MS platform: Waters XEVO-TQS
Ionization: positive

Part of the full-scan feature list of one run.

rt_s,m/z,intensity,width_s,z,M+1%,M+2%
260,112.036,1.0e7,27,-,-,-
260,112.164,9.8e6,14,-,-,-
260,111.844,9.6e6,16,-,-,-
260,111.780,8.1e6,16,-,-,-
260,112.228,7.2e6,33,-,-,-
260,118.312,3.6e6,112,-,-,-
260,222.820,3.0e6,35,-,-,-
260,177.291,2.8e6,16,-,-,-
260,136.947,2.6e6,12,-,-,-
260,223.397,2.0e6,14,-,-,-
262,170.695,3.6e6,49,-,-,-
262,296.137,3.1e6,10,-,-,-
262,128.494,3.0e6,31,-,-,-
262,327.896,2.5e6,14,-,-,-
262,150.844,2.4e6,14,-,-,-
262,182.670,2.0e6,20,-,-,-
262,344.095,1.8e6,20,-,-,-
264,148.666,4.0e6,24,-,-,-
264,176.907,3.6e6,33,-,-,-
264,194.645,2.7e6,41,-,-,-
264,176.971,2.7e6,47,-,-,-
264,199.191,2.5e6,22,-,-,-
264,199.127,2.5e6,92,-,-,-
264,88.341,2.4e6,33,-,-,-
264,177.227,2.4e6,35,-,-,-
264,194.581,2.2e6,37,-,-,-
264,227.559,2.1e6,29,-,-,-
264,296.201,2.0e6,24,-,-,-
264,181.069,1.9e6,14,-,-,-
264,194.453,1.8e6,45,-,-,-
264,199.319,1.8e6,20,-,-,-
264,217.441,1.7e6,10,-,-,-
266,131.056,2.5e7,14,-,-,-
266,131.184,2.5e7,10,-,-,-
266,130.864,2.4e7,10,-,-,-
266,131.312,2.2e7,10,-,-,-
266,130.543,8.6e6,12,-,-,-
266,150.652,3.5e6,16,-,-,-
266,194.901,3.4e6,73,-,-,-
266,193.748,3.1e6,106,-,-,-
